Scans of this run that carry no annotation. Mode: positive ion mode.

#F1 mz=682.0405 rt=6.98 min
mz,intensity
193.052,18
214.902,14
264.901,8
273.052,10
285.987,14
306.031,7
306.766,13
319.921,16
328.977,22
333.275,9
337.110,18
351.171,9
392.936,10
399.815,7
408.926,8
417.216,14
423.115,8
423.166,19
446.323,12
447.373,20
459.230,17
481.020,9
521.971,12
541.331,14
550.035,13
571.838,14
579.527,7
595.382,12
597.945,100
598.951,23
599.934,18
621.042,12
621.210,9
624.811,7
641.247,11
679.068,18

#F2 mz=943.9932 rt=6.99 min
mz,intensity
177.048,16
211.126,14
265.222,17
287.153,10
303.120,13
356.225,11
420.702,10
438.878,11
470.240,11
472.212,14
480.766,10
485.192,13
488.098,17
488.255,11
507.264,9
525.928,11
533.048,10
538.914,12
539.796,12
637.945,12
646.524,9
685.396,10
685.462,10
686.010,13
711.650,10
729.083,9
741.037,11
744.820,11
772.798,9
774.965,10
804.386,18
820.888,13
828.032,11
867.263,9
906.896,10
944.001,100

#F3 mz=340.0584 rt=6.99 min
mz,intensity
201.088,11
206.996,13
225.041,38
234.140,11
257.264,13
260.906,8
299.035,10
319.222,9
321.090,5
321.209,7
340.056,100

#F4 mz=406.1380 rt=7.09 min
mz,intensity
207.032,14
208.033,2
209.012,2
223.063,47
224.064,7
225.043,100
226.044,19
227.023,13
228.024,2
248.997,2
267.002,2
281.050,18
282.059,5
283.031,5
285.010,4
299.028,2
299.060,45
300.061,12
301.061,5

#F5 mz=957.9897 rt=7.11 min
mz,intensity
205.105,8
268.995,8
285.012,5
301.139,6
381.172,6
443.055,5
466.337,6
499.879,7
500.937,5
502.975,7
504.011,6
560.266,5
561.596,6
582.519,7
589.540,5
597.288,9
637.149,7
749.860,9
758.985,6
762.366,5
791.043,7
812.328,9
825.991,7
837.003,5
846.725,7
847.023,6
851.691,8
871.108,5
882.027,10
894.098,13
904.160,7
915.956,12
921.278,6
923.016,8
955.058,6
957.990,100

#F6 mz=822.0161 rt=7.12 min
mz,intensity
243.129,17
256.822,17
310.750,12
423.322,19
439.161,20
444.820,13
445.181,9
447.055,10
463.007,12
469.138,17
478.987,7
481.045,9
494.130,15
495.521,14
509.968,20
517.496,13
561.710,16
572.867,11
603.913,21
617.116,6
637.104,18
640.925,9
668.414,12
688.836,9
690.314,10
693.941,8
713.388,10
727.313,8
731.327,12
773.580,21
778.367,13
789.971,9
817.523,8
818.975,9
822.018,100

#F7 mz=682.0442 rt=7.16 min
mz,intensity
176.063,4
184.071,8
204.140,5
239.063,8
247.144,11
261.210,6
283.148,4
295.143,6
338.122,7
347.099,5
358.906,5
398.312,6
407.452,8
449.964,13
450.913,5
500.956,5
513.304,8
514.037,6
546.279,5
565.337,3
597.942,100
598.948,23
599.942,45
600.958,11
643.577,5
657.116,6
680.451,3

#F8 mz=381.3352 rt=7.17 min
mz,intensity
203.142,90
209.048,43
229.194,52
297.039,50
319.192,64
321.329,32
323.226,49
325.176,41
329.311,51
332.991,63
343.397,76
344.203,100
353.120,59
363.318,43
364.340,86
376.154,24

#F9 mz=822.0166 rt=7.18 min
mz,intensity
261.140,13
295.023,12
385.243,14
387.259,18
395.158,10
398.918,12
401.135,26
422.669,13
424.901,25
447.928,11
465.132,10
477.045,15
483.353,19
493.315,17
495.158,11
503.000,16
521.144,10
547.720,18
550.717,22
558.733,15
559.930,11
567.723,10
577.964,13
581.699,43
589.500,11
594.359,14
610.296,16
619.454,19
642.180,10
683.864,10
691.114,11
746.428,11
755.977,11
786.210,12
807.997,11
822.024,100

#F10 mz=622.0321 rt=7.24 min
mz,intensity
245.023,7
257.992,11
262.199,5
269.945,8
288.863,8
308.890,7
309.284,14
314.159,9
323.151,11
329.178,7
351.112,7
402.302,10
409.287,10
418.658,9
424.177,9
428.930,6
429.367,9
438.867,9
453.002,12
463.414,8
489.163,5
497.249,5
528.334,5
536.567,7
539.994,21
557.995,9
560.844,6
567.327,7
583.442,8
586.950,8
596.423,8
600.151,8
602.036,7
604.496,9
619.569,7
622.031,100

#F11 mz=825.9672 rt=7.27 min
mz,intensity
243.084,4
282.971,3
333.137,3
354.879,2
357.898,2
372.377,3
381.090,2
384.870,3
415.031,2
428.933,2
451.844,2
458.876,2
463.219,2
467.930,2
474.991,2
480.936,2
486.770,2
541.208,3
544.266,2
558.842,2
583.736,2
590.509,2
594.855,2
666.987,2
677.968,2
690.298,2
694.942,3
695.962,2
742.801,2
758.959,2
774.229,2
783.929,2
786.596,2
822.037,3
823.027,5
825.967,100

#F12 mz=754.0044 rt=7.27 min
mz,intensity
260.905,3
303.246,5
308.996,3
315.072,3
320.986,3
324.762,4
377.903,3
405.980,3
417.773,3
424.201,3
431.130,4
432.106,4
433.713,3
447.170,2
468.703,2
470.867,3
502.978,3
520.326,3
532.118,2
546.113,2
548.731,4
561.219,2
577.153,3
578.129,2
579.940,9
581.921,3
594.950,3
597.967,4
655.975,4
711.630,3
711.959,100
712.105,3
712.956,16
713.947,31
714.961,6
722.017,3

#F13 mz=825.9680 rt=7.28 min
mz,intensity
194.877,5
213.148,3
223.126,3
299.005,2
304.739,4
354.956,3
365.100,3
379.173,5
382.750,2
447.523,2
469.323,2
478.867,3
481.366,3
482.003,3
485.243,2
498.912,2
515.339,2
520.109,3
526.502,3
543.397,3
575.475,3
576.533,3
581.198,3
610.997,3
618.052,2
690.989,2
695.139,2
695.988,2
730.150,2
751.999,3
783.924,5
794.203,2
821.998,8
822.044,5
823.010,5
825.966,100

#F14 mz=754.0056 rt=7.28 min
mz,intensity
179.137,3
269.249,3
312.890,3
365.130,2
376.906,3
381.143,4
389.042,4
389.207,2
425.906,3
427.780,2
434.683,2
450.083,4
487.260,3
499.812,2
519.035,3
579.936,8
600.970,3
619.634,2
627.768,4
635.958,3
685.453,3
695.070,2
708.019,2
708.048,3
708.999,2
711.029,3
711.959,100
712.044,4
712.962,30
713.956,43
714.948,3

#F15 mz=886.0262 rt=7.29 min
mz,intensity
283.130,14
314.942,7
344.986,8
354.275,11
386.095,6
399.201,6
400.994,7
406.729,8
428.997,9
457.158,5
469.359,7
472.024,7
481.724,6
513.807,8
514.267,4
537.493,7
575.127,10
645.334,7
656.715,7
667.036,12
671.039,8
724.524,7
726.846,9
730.001,7
789.526,6
810.983,11
832.281,8
843.983,100
844.056,18
844.279,7
844.995,15
845.047,9
849.972,5
866.300,10
866.414,10
883.570,7

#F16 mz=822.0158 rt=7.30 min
mz,intensity
307.174,18
308.753,8
373.240,6
386.758,15
399.951,8
404.810,12
410.993,11
463.239,11
465.997,13
473.145,6
576.116,12
605.044,13
611.250,13
627.333,7
672.395,15
673.293,21
674.288,18
693.971,9
694.159,13
700.869,15
711.957,16
721.972,10
745.693,21
753.144,14
762.870,12
818.770,7
822.009,100

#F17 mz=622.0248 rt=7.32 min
mz,intensity
319.125,6
321.250,12
330.205,8
351.956,7
368.166,10
368.984,12
380.003,9
405.113,7
405.228,5
414.968,11
415.965,7
437.193,7
441.055,6
455.137,7
459.179,6
460.383,4
465.053,6
477.981,12
501.211,9
539.877,8
540.017,21
546.208,7
547.114,7
558.022,10
565.136,6
565.210,8
582.887,8
583.242,5
603.155,6
619.388,9
622.030,100

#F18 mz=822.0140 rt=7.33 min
mz,intensity
201.094,9
268.263,6
277.206,10
281.109,8
285.171,10
310.911,11
360.932,8
365.309,10
401.924,12
451.770,9
467.931,14
475.341,13
528.756,12
549.093,9
568.179,11
569.459,11
573.273,12
576.584,13
577.067,8
590.463,9
618.972,13
641.101,12
663.047,8
687.257,14
690.013,12
691.024,10
691.349,11
703.545,10
725.992,9
744.961,9
787.609,7
802.999,10
803.405,8
818.434,6
819.488,9
822.014,100

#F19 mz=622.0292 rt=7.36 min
mz,intensity
190.847,19
204.067,12
277.217,14
309.954,22
321.232,16
341.188,12
373.223,18
376.185,9
392.207,17
411.257,10
426.996,14
437.153,22
457.347,12
461.001,10
465.278,19
467.147,25
474.279,7
493.297,14
523.145,7
540.006,35
555.120,14
567.126,17
603.404,18
622.026,100

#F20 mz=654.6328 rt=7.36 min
mz,intensity
223.065,9
305.243,11
323.081,14
340.184,10
345.248,6
346.152,15
348.884,9
358.126,14
359.231,13
367.327,10
372.255,8
399.173,12
413.146,9
417.033,12
464.981,7
470.775,15
471.011,9
488.216,13
489.472,13
512.210,14
524.753,9
538.497,13
575.419,14
579.224,8
585.122,8
589.042,10
597.076,8
605.161,5
615.913,100
616.922,4
617.086,13
617.544,6
620.499,9
635.429,6
651.104,5

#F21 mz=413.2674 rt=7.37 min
mz,intensity
194.148,8
225.950,10
226.974,11
230.011,15
245.931,13
249.008,12
252.955,7
264.965,8
273.949,9
301.133,7
321.218,9
331.215,8
335.149,10
343.246,10
352.352,7
356.115,4
359.208,11
362.014,7
369.250,8
377.123,13
387.257,11
397.251,12
405.278,7
413.267,100

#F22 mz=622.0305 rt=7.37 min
mz,intensity
210.132,15
228.926,11
228.999,8
245.119,7
248.948,11
250.923,8
280.003,13
283.900,24
291.941,9
307.226,6
321.241,11
333.195,9
344.880,15
353.129,16
355.205,11
373.127,11
382.032,12
383.881,5
405.271,9
414.075,6
421.128,6
433.907,10
447.210,19
449.326,9
451.308,12
455.996,11
477.988,15
523.461,10
539.999,18
558.380,13
567.099,11
585.293,7
601.392,10
619.327,15
622.029,100

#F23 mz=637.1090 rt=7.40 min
mz,intensity
195.002,19
226.070,25
227.037,12
259.865,15
265.108,13
268.997,13
299.067,15
318.917,21
321.246,18
324.224,15
329.957,15
333.207,14
337.110,24
346.966,12
352.227,19
357.067,15
359.042,12
360.021,12
360.045,27
361.024,28
369.292,18
400.985,20
411.087,15
416.051,12
419.033,13
452.827,13
487.328,15
503.100,20
509.753,12
510.093,13
540.853,16
548.566,13
549.202,15
602.151,22
634.035,11
637.104,100

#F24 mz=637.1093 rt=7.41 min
mz,intensity
202.963,8
223.060,10
224.067,7
225.038,7
267.004,7
269.002,7
285.003,7
286.022,13
287.008,28
292.105,8
306.056,8
318.855,8
346.978,11
357.104,8
359.047,8
360.028,10
361.031,10
362.031,9
363.029,12
388.177,7
402.917,12
404.970,8
411.089,8
414.095,15
418.039,7
419.025,9
435.916,11
497.393,7
516.146,12
521.233,9
548.251,7
578.546,9
619.102,11
619.476,8
635.302,8
637.106,100

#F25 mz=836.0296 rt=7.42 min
mz,intensity
239.971,10
254.243,6
301.132,10
359.938,13
363.245,11
371.199,9
386.301,8
446.978,8
489.025,9
500.926,7
512.046,14
526.148,11
528.791,7
534.761,8
542.005,15
573.131,12
577.458,13
583.156,8
603.524,7
607.016,9
615.356,10
621.754,6
627.310,12
645.312,8
649.348,12
662.835,10
671.202,8
696.014,7
712.298,8
727.281,7
749.375,12
789.507,6
808.003,100
809.000,7
833.509,10
836.032,75

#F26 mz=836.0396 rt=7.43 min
mz,intensity
201.167,7
213.014,4
274.994,6
345.233,5
349.203,6
399.198,4
433.956,6
443.476,6
450.891,5
458.003,6
508.905,5
511.138,4
522.822,7
523.220,3
556.012,4
556.174,4
589.499,6
655.516,5
655.970,7
658.477,4
666.008,4
683.258,4
694.217,3
704.090,4
705.002,4
745.481,4
775.999,4
794.464,4
799.272,3
808.002,100
809.002,19
815.913,5
817.513,7
833.982,5
834.507,3
836.036,59

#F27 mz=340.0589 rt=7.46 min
mz,intensity
197.052,6
198.055,7
207.205,8
225.038,11
233.225,7
257.268,9
296.723,3
303.129,8
307.252,12
338.100,5
340.057,100

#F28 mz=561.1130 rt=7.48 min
mz,intensity
212.006,6
214.975,9
223.062,8
224.063,15
225.045,11
225.079,12
238.140,8
241.111,10
265.255,7
281.046,12
287.011,6
294.248,7
294.990,10
299.073,10
300.069,17
301.059,21
301.919,6
304.077,8
306.015,7
322.253,11
330.812,7
342.262,8
361.943,6
363.110,7
370.856,9
433.236,7
448.074,5
448.780,6
454.206,8
491.216,9
504.166,6
513.350,8
554.991,6
559.315,5
559.511,7
561.112,100

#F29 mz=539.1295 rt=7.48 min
mz,intensity
184.078,7
207.035,14
210.183,14
221.113,9
223.063,30
225.041,63
227.042,12
238.174,12
266.019,8
267.005,16
271.087,14
281.049,13
283.027,9
285.010,45
286.008,17
287.004,13
287.111,8
299.062,100
300.061,18
309.203,17
328.773,10
329.204,7
339.288,10
340.319,14
341.776,13
355.071,26
356.079,21
360.277,9
371.216,6
373.072,7
374.076,8
381.187,6
397.247,10
537.292,8
537.394,10
537.593,7

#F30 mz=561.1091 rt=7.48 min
mz,intensity
226.050,15
228.034,10
248.812,10
266.996,9
268.974,8
283.034,13
288.011,11
293.271,12
299.093,9
301.065,12
303.060,9
305.238,8
307.029,8
307.262,5
326.961,10
328.960,6
334.275,8
337.233,11
345.196,16
348.215,12
356.082,10
357.069,12
358.060,6
359.058,7
366.828,4
387.951,7
424.224,13
430.352,5
452.889,15
483.909,8
543.115,9
544.467,12
561.112,100

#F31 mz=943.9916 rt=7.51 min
mz,intensity
310.062,11
313.899,13
318.894,11
410.233,9
419.216,11
443.015,8
478.757,7
479.265,8
504.146,11
523.067,11
524.747,7
538.285,14
575.165,12
585.182,11
595.941,10
599.231,7
604.254,12
604.636,10
607.722,14
611.279,9
624.178,7
631.394,8
652.476,7
652.916,8
707.872,11
774.711,14
793.120,10
806.792,9
816.904,12
852.232,9
867.040,7
884.381,17
907.186,7
941.097,9
942.059,10
943.995,100

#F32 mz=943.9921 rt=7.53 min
mz,intensity
183.009,10
195.106,17
256.815,12
337.241,8
377.194,8
389.020,12
398.002,7
458.365,14
481.994,11
514.838,8
523.144,7
544.606,8
577.521,8
597.253,8
606.368,7
612.227,7
627.266,9
664.309,7
680.348,8
694.187,8
734.301,12
747.005,11
752.354,7
760.040,8
779.430,9
781.350,11
789.266,10
802.962,7
818.992,7
859.082,7
876.956,12
890.419,7
909.444,14
924.353,7
940.626,9
943.999,100

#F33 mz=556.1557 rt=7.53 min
mz,intensity
185.030,10
189.018,12
207.036,11
223.059,25
225.046,18
227.021,13
245.031,8
247.076,11
264.195,12
267.000,32
268.916,8
268.976,8
270.993,8
281.054,11
281.969,8
282.050,8
284.049,16
285.009,48
297.082,8
299.065,47
300.066,39
301.055,11
303.018,12
308.134,8
318.059,8
355.071,100
355.140,10
356.065,43
357.071,22
359.034,10
360.030,10
374.078,8
375.271,8
431.208,8
459.225,12
554.426,10

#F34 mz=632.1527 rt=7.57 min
mz,intensity
185.134,9
223.061,44
224.065,23
225.042,28
227.020,10
227.049,9
230.974,10
250.966,8
267.000,20
268.980,14
275.152,11
281.045,8
285.008,52
286.026,24
299.066,37
300.070,12
312.129,8
320.683,10
324.987,20
326.970,10
341.011,13
343.997,10
344.973,19
355.069,75
356.082,13
357.056,14
359.028,100
360.028,30
415.036,40
416.038,11
417.044,12
433.048,11
475.005,8
480.840,9
576.188,11
611.376,9

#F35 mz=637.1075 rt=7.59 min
mz,intensity
223.065,12
225.039,9
232.168,6
269.015,5
285.007,6
286.033,5
286.090,5
299.068,5
310.897,5
321.234,5
325.190,7
328.975,5
329.189,8
342.015,5
343.010,6
344.016,6
356.085,7
359.071,8
360.046,8
361.023,22
362.042,6
373.075,8
399.077,5
416.036,7
447.802,5
471.246,5
481.025,5
519.111,5
527.322,5
564.255,6
589.352,5
619.106,8
620.103,6
634.009,6
635.454,5
637.110,100

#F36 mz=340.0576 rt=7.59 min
mz,intensity
197.048,10
256.266,7
280.212,12
285.148,9
285.183,6
310.311,4
340.058,100

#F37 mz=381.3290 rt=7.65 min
mz,intensity
173.131,8
209.052,9
228.910,8
250.046,6
252.944,7
303.267,8
314.971,9
319.115,7
342.183,9
347.289,4
363.318,13
364.323,6
365.297,8
381.332,100

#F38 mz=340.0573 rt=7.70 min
mz,intensity
197.047,10
198.068,5
247.127,5
256.263,7
299.047,5
321.129,6
323.218,7
340.055,100

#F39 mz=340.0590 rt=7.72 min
mz,intensity
197.046,21
214.922,6
220.963,3
225.043,9
320.055,8
326.014,6
338.110,9
340.058,100

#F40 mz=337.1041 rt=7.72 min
mz,intensity
197.052,57
221.114,100
225.039,67
240.264,54
256.262,97
259.086,61
268.949,35
335.216,46

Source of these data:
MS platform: maXis
Run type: blank
Method: C18 reversed phase, ESI, maXis Q-TOF
Project: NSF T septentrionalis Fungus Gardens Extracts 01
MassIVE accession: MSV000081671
